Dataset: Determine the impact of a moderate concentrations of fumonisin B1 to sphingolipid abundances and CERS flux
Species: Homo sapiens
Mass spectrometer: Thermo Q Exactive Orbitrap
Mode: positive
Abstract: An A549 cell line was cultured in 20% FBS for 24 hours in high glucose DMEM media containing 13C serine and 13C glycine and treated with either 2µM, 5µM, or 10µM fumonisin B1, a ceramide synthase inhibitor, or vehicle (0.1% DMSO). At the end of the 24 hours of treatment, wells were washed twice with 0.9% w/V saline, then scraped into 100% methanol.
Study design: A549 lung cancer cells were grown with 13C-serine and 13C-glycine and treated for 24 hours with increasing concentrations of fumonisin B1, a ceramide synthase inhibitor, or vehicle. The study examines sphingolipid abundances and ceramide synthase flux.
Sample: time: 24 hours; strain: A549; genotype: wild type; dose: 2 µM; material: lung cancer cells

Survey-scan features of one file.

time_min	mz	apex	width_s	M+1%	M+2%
12.85	316.290	2.1e6	5	22	-
12.86	568.536	1.7e7	5	38	7
12.86	332.321	3.8e6	5	22	-
12.86	826.677	2.1e6	10	-	-
12.89	828.649	3.2e6	9	51	16
12.90	798.602	2.9e6	6	52	52
12.91	774.638	2.5e7	7	50	12
12.93	809.652	7.5e6	6	60	89
12.93	817.680	2.3e6	6	61	110
12.93	812.690	2.1e6	5	-	-
12.94	787.670	6.2e7	6	57	89
12.95	866.664	7.0e6	9	56	16
12.96	756.591	2.1e6	12	48	-
12.97	790.633	9.0e6	7	49	12
12.98	822.741	3.8e7	7	50	13
12.98	1628.371	1.9e6	5	95	76
12.99	813.686	1.8e8	7	63	95
12.99	844.723	3.7e6	8	58	18
13.00	835.667	2.0e7	10	62	95
13.01	848.653	2.1e6	9	59	-
13.03	609.632	2.5e7	5	43	8
13.03	627.642	1.4e7	5	42	9
13.04	586.541	5.2e6	5	35	8
13.04	649.624	5.0e6	6	42	10
13.05	551.504	6.2e6	6	42	9
13.05	591.497	2.1e6	6	37	9
13.08	774.602	4.6e6	7	45	38
13.08	824.654	2.8e6	7	59	16
13.10	838.631	3.2e6	8	51	6
13.11	816.650	2.2e7	9	51	13
13.18	612.557	1.3e7	6	39	7
13.18	839.702	3.4e6	7	61	87
13.18	339.290	2.3e6	6	21	-
13.19	577.520	1.1e7	6	40	8
13.19	617.513	7.5e6	5	38	8
13.19	800.619	2.0e6	10	58	57
13.21	791.693	6.3e6	6	39	9
13.21	790.690	3.0e6	6	-	-
13.22	842.665	1.2e7	9	54	14
13.25	782.607	2.4e6	7	54	24
13.27	817.708	1.4e7	7	43	12
13.27	823.668	2.1e6	8	53	92
13.28	801.686	1.5e7	8	58	87
13.29	655.604	2.3e7	6	44	9
13.29	831.698	1.9e7	7	46	73
13.29	638.576	9.6e6	6	40	9
13.29	660.559	9.1e6	5	43	-
13.29	368.321	2.1e6	5	24	-
13.30	620.567	5.1e6	6	46	9
13.30	853.682	3.3e6	9	35	-
13.31	828.694	1.6e7	6	55	96
13.31	810.683	1.0e7	6	61	98
13.31	648.630	3.3e6	5	49	85
13.32	850.674	6.8e6	7	58	93
13.34	832.242	1.6e7	5	83	64
13.34	827.702	4.4e6	8	-	-
13.34	603.536	2.3e6	8	45	-
13.38	892.681	2.3e6	8	57	-
13.42	868.681	4.4e6	14	52	16
13.45	758.608	2.5e6	8	51	14
13.48	593.599	9.4e6	6	43	8
13.52	814.706	5.8e6	5	-	-
13.52	812.699	4.3e6	6	61	-
13.52	836.687	3.4e6	6	-	-
13.52	834.681	2.7e6	5	63	-
13.52	796.695	2.4e6	5	44	14
13.53	636.559	1.3e7	5	41	8
13.53	344.321	5.0e6	5	22	-
13.54	631.604	2.6e7	5	41	9
13.54	596.567	2.0e7	5	42	8
13.54	332.321	5.2e6	5	21	-
13.55	540.504	3.3e6	9	36	8
13.56	681.620	1.1e7	5	47	10
13.56	686.575	4.9e6	5	45	10
13.56	508.546	3.0e6	5	37	8
13.56	785.740	2.9e7	10	54	13
13.56	664.593	4.6e6	5	50	12
13.56	790.695	3.6e6	10	49	15
13.59	894.696	2.0e6	10	62	-
13.60	802.670	3.1e6	8	49	12
13.62	815.701	9.7e7	7	62	108
13.62	839.689	1.9e7	8	43	10
13.62	837.683	1.6e7	8	70	-
13.70	843.723	8.6e6	8	46	11
13.70	841.716	7.7e6	8	58	-
13.70	376.396	2.0e6	10	30	-
13.71	637.663	4.0e7	6	44	9
13.71	655.673	2.6e7	6	47	10
13.71	677.655	1.4e7	6	47	9
13.71	636.657	3.2e6	5	-	-
13.72	619.652	2.1e6	6	41	13
13.72	654.667	2.0e6	6	-	-
13.74	632.626	5.9e6	6	43	9
13.74	650.636	4.5e6	5	41	7
13.74	630.619	4.0e6	6	61	-
13.74	648.630	2.7e6	6	60	-
13.75	672.618	2.3e6	6	36	9
13.77	614.573	5.4e6	6	41	9
13.78	579.536	5.9e6	6	40	7
13.78	619.528	3.3e6	6	40	8
